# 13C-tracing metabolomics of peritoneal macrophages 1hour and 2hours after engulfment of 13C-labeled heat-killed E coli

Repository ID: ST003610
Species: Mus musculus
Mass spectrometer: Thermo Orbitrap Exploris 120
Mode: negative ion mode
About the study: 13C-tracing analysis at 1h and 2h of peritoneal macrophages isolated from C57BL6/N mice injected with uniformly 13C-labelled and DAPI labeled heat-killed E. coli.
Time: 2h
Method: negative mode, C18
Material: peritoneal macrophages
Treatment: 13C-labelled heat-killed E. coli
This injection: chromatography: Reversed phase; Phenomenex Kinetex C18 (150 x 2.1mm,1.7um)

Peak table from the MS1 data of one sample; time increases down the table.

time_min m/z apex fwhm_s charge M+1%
3.50 871.690 7.8e4 1 - -
3.50 867.595 7.4e4 2 - -
3.50 724.484 1.2e5 6 - -
3.51 446.243 4.2e5 33 - -
3.51 680.475 1.2e5 5 - -
3.51 197.077 1.1e5 4 - -
3.51 407.060 1.0e5 3 - -
3.51 614.563 8.8e4 4 - -
3.51 526.378 1.4e5 23 - -
3.51 710.471 1.4e5 6 - -
3.51 618.485 1.2e5 14 - -
3.51 803.556 9.9e4 18 - -
3.51 702.543 9.9e4 5 - -
3.51 239.094 9.7e4 3 - -
3.51 876.508 6.9e4 3 - -
3.52 572.328 4.8e5 43 - -
3.52 757.524 4.7e5 28 - -
3.52 365.250 4.7e5 13 - -
3.52 509.337 3.6e5 19 - -
3.52 75.284 2.9e5 39 - -
3.52 843.551 2.0e5 20 - -
3.52 573.323 1.6e5 8 - -
3.52 315.254 1.3e5 10 - -
3.52 711.477 1.2e5 6 - -
3.52 97.328 1.2e5 1 - -
3.52 118.970 9.5e4 5 - -
3.52 457.275 8.8e4 3 - -
3.52 794.528 8.5e4 3 - -
3.52 396.296 8.3e4 5 - -
3.52 65.482 7.1e4 6 - -
3.52 367.256 2.5e5 1 - -
3.52 828.568 2.3e5 10 - -
3.52 511.334 1.5e5 18 - -
3.52 538.396 1.5e5 9 - -
3.52 266.151 1.3e5 6 - -
3.52 375.286 8.1e4 2 - -
3.52 202.076 7.9e4 2 - -
3.53 367.246 2.5e5 14 - -
3.53 509.342 2.2e5 4 - -
3.53 847.563 9.4e4 11 - -
3.53 343.164 8.4e4 4 - -
3.54 681.553 3.2e5 12 - -
3.54 738.629 3.2e5 15 - -
3.54 823.646 2.4e5 9 1 61
3.54 712.488 1.3e5 7 - -
3.54 771.533 1.3e5 7 - -
3.54 110.899 1.1e5 5 - -
3.54 587.325 9.8e4 3 - -
3.54 871.692 9.4e4 2 - -
3.54 149.995 8.4e4 3 - -
3.54 112.999 7.7e4 3 - -
3.54 815.495 6.8e4 2 - -
3.54 138.020 5.9e4 2 - -
3.54 797.554 2.0e5 11 - -
3.54 361.278 1.7e5 4 - -
3.54 453.271 1.2e5 6 - -
3.54 714.428 1.1e5 20 - -
3.54 178.067 1.1e5 2 - -
3.54 371.138 9.6e4 6 - -
3.54 650.521 7.7e4 2 - -
3.54 127.841 7.6e4 7 - -
3.54 438.308 7.3e4 4 - -
3.55 768.531 5.7e5 37 - -
3.55 648.308 1.8e5 11 - -
3.55 734.436 1.1e5 15 - -
3.55 874.491 1.1e5 2 - -
3.55 753.548 1.1e5 14 - -
3.55 144.042 9.9e4 4 - -
3.55 885.550 8.3e4 4 - -
3.55 471.274 8.0e4 2 - -
3.55 214.859 7.8e4 6 - -
3.55 511.340 1.5e5 4 - -
3.55 285.083 1.1e5 7 - -
3.55 379.244 1.8e5 11 - -
3.55 793.558 1.1e5 12 - -
3.55 97.328 1.0e5 3 - -
3.55 457.275 7.4e4 2 - -
3.55 521.219 6.7e4 2 - -
3.55 365.238 6.6e4 2 - -
3.56 365.280 4.0e5 3 - -
3.56 369.268 3.9e5 5 - -
3.56 91.317 2.1e5 5 - -
3.56 649.519 2.0e5 18 - -
3.56 798.558 1.3e5 7 - -
3.56 761.561 1.2e5 3 - -
3.56 866.592 1.1e5 2 - -
3.56 75.395 1.1e5 31 - -
3.56 411.234 9.6e4 7 - -
3.56 774.636 9.5e4 5 - -
3.56 72.607 7.6e4 8 - -
3.56 513.303 7.5e4 5 - -
3.56 367.256 3.5e5 3 - -
3.56 524.381 3.4e5 29 - -
3.56 341.169 1.6e5 4 - -
3.56 780.472 9.9e4 3 - -
3.56 822.560 9.0e4 3 - -
3.56 160.943 7.2e4 2 - -
3.56 630.371 6.6e4 2 - -
3.57 156.866 1.5e5 23 - -
3.57 89.024 1.2e5 13 - -
3.57 493.188 1.0e5 6 - -
3.57 844.643 9.9e4 3 - -
3.57 135.971 8.4e4 3 - -
3.57 337.019 7.6e4 5 - -
3.57 458.261 6.1e4 2 - -
3.57 311.981 1.0e5 5 - -
3.57 585.529 8.6e4 2 - -
3.57 779.577 8.3e4 3 - -
3.57 403.325 7.4e4 2 - -
3.58 447.236 1.9e5 10 - -
3.58 791.403 1.1e5 3 - -
3.58 70.816 9.9e4 2 - -
3.58 582.404 8.0e4 8 - -
3.58 715.511 7.8e4 3 - -
3.58 925.845 7.6e4 1 - -
3.58 484.331 7.0e4 2 - -
3.58 589.469 4.0e5 3 1 40
3.58 341.223 2.8e5 3 - -
3.58 570.466 2.3e5 6 - -
3.58 758.527 2.2e5 26 - -
3.58 293.176 1.4e5 4 - -
3.58 715.423 1.1e5 11 - -
3.58 377.086 1.1e5 9 - -
3.58 817.623 1.0e5 2 - -
3.58 725.496 1.0e5 3 - -
3.59 445.372 5.0e5 2 1 33
3.59 820.564 3.4e5 15 - -
3.59 523.350 2.7e5 2 - -
3.59 567.536 2.4e5 2 1 57
3.59 68.174 1.7e5 3 - -
3.59 329.270 1.2e5 4 - -
3.59 547.235 1.1e5 3 - -
3.59 631.366 9.4e4 4 - -
3.59 413.231 6.9e4 2 - -
3.59 804.570 6.0e4 3 - -
3.59 389.325 1.6e5 3 - -
3.59 402.142 1.3e5 10 - -
3.59 728.560 1.3e5 10 - -
3.59 96.922 1.2e5 18 - -
3.59 343.220 9.6e4 2 - -
3.59 445.247 9.2e4 2 - -
3.59 680.575 7.5e4 5 - -
3.60 369.268 4.1e5 9 - -
3.60 700.988 1.0e5 2 - -
3.60 451.292 7.0e4 2 - -
3.60 741.526 7.1e4 3 - -
3.60 537.394 2.8e5 12 - -
3.60 127.341 1.4e5 2 - -
3.60 591.334 1.3e5 5 - -
3.60 146.997 1.3e5 9 - -
3.60 444.261 1.2e5 3 - -
3.60 572.463 1.0e5 5 - -
3.60 794.527 8.1e4 2 - -
3.60 551.363 7.3e4 4 - -
3.61 83.025 4.0e5 1 - -
3.61 135.902 1.4e5 5 - -
3.61 121.016 1.1e5 2 - -
3.61 275.059 8.4e4 1 - -
3.61 115.040 6.2e4 3 - -
3.61 309.280 2.4e5 3 - -
3.61 144.041 1.2e5 3 - -
3.61 836.545 9.2e4 3 - -
3.61 727.547 6.6e4 2 - -
3.62 365.280 4.2e5 3 - -
3.62 525.374 4.0e5 23 - -
3.62 389.326 2.3e5 2 - -
3.62 874.490 9.9e4 2 - -
3.62 489.265 8.1e4 2 - -
3.62 727.496 7.5e4 2 - -
3.62 118.933 3.6e5 39 - -
3.62 509.329 1.6e5 5 - -
3.62 754.551 1.3e5 23 - -
3.62 97.328 9.7e4 4 - -
3.62 753.547 7.8e4 3 - -
3.63 389.292 2.3e5 2 - -
3.63 710.973 1.3e5 3 - -
3.63 819.552 9.0e4 3 - -
3.63 365.250 3.6e5 4 - -
3.63 160.937 2.0e5 3 - -
3.63 214.859 1.1e5 4 - -
3.63 110.899 1.1e5 5 - -
3.63 672.958 8.6e4 2 - -
3.64 343.177 2.2e5 8 - -
3.64 395.239 1.0e5 2 - -
3.64 336.966 9.8e4 2 - -
3.64 814.559 8.1e4 4 - -
3.64 217.854 2.1e5 7 - -
3.64 581.402 2.1e5 12 - -
3.64 866.463 1.2e5 3 - -
3.64 571.469 1.1e5 4 - -
3.64 899.494 1.1e5 5 - -
3.64 781.572 9.9e4 4 - -
3.64 345.174 9.8e4 7 - -
3.64 461.349 9.2e4 8 - -
3.64 365.240 8.6e4 2 - -
3.64 197.077 8.4e4 3 - -
3.64 657.458 8.2e4 4 - -
3.64 349.073 7.5e4 3 - -
3.64 341.189 6.0e4 3 - -
3.64 737.516 2.7e5 19 - -
